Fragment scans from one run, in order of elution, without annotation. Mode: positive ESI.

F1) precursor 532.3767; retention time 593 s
166.0882: 52
232.1228: 53
301.0794: 57
358.1870: 54
392.0387: 52
395.2225: 58
517.4665: 53
521.8699: 100
529.2673: 57
529.3129: 87
529.8088: 72
529.8743: 71
530.3138: 63
530.3721: 56

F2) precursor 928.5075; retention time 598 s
58.0714: 79
177.1066: 66
226.9501: 90
271.0103: 62
363.9341: 66
466.2204: 73
586.3016: 62
704.3100: 72
755.6990: 61
777.9516: 66
860.5340: 94
860.5748: 79
925.4976: 100
925.7144: 65

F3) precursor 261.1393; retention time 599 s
79.0349: 21
98.0869: 26
121.0300: 24
130.1140: 19
146.0703: 24
147.0682: 36
159.0518: 19
174.0485: 19
175.0639: 100
175.0974: 27
176.0679: 44
205.1070: 19
259.0817: 18
259.1122: 29

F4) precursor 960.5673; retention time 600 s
135.0045: 24
158.9597: 31
226.9513: 75
242.9347: 25
269.9568: 28
269.9862: 28
413.2087: 28
760.4896: 54
761.4961: 40
762.5015: 60
894.8619: 25
956.5086: 100
957.5155: 57
958.5281: 78

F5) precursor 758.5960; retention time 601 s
137.1326: 6
167.9815: 7
184.0720: 100
185.9882: 18
198.9797: 6
226.9504: 6
327.2261: 13
413.2074: 9
422.8817: 6
441.2338: 7
445.3860: 5
589.5188: 11
755.4786: 7
756.4504: 6

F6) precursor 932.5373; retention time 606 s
129.9867: 25
130.0049: 31
193.1200: 25
218.9202: 29
226.9469: 52
332.9120: 28
472.2665: 25
472.8980: 25
734.4756: 34
793.4855: 31
865.6235: 35
928.4756: 32
929.4811: 100
930.4826: 86

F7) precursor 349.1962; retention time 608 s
84.0961: 51
117.0530: 38
160.1318: 39
177.1328: 44
186.8619: 40
213.0059: 45
226.9549: 43
228.8877: 37
329.1004: 40
343.2133: 39
344.2535: 45
345.1770: 40
346.2720: 40
347.1741: 100

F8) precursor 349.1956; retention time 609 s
118.8487: 34
157.0804: 37
200.9564: 33
218.1728: 51
265.2437: 37
280.3154: 31
290.0081: 32
291.1545: 34
311.2027: 40
312.2354: 33
346.1426: 36
347.0835: 62
347.1688: 100
347.1984: 34

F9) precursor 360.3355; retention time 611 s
111.0888: 55
158.9658: 100
226.9536: 78
227.9528: 46
237.1395: 55
249.2549: 50
258.1054: 47
267.2729: 47
339.2297: 47
341.2298: 42
341.3254: 46
342.3024: 43
343.2321: 52
358.3703: 53

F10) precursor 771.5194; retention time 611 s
158.9663: 62
195.0014: 64
226.9517: 100
294.9422: 47
362.9243: 81
388.3372: 45
409.2787: 43
426.8437: 39
430.9248: 66
439.3146: 46
465.3444: 37
577.5375: 37
768.4086: 46
769.4904: 82

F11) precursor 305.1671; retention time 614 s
111.1265: 53
213.1485: 62
219.1743: 48
263.1193: 44
303.1006: 100
303.1356: 90
303.2935: 46

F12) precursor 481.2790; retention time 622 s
144.0752: 87
156.0746: 94
286.1818: 89
322.0354: 74
375.1473: 96
416.3565: 83
425.2688: 74
441.2951: 100
471.3935: 72
474.7906: 72
478.2783: 87
479.3014: 83
479.3362: 80
479.3754: 70

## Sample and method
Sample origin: Pseudomonas
Instrument: maXis
Study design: Pseudomonas isolates from human cystic fibrosis lungs were cultured and extracted with ethyl acetate or methanol for metabolomics. Controls are solvent or medium blanks. The design compares extraction solvents across isolates.
Preparation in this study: Bacterial cultures extracted with ethyl acetate or methanol; LC-MS on a maXis qTOF.
Extract: methanol
Dataset: Pseudomonas Isolates HumanLung CF
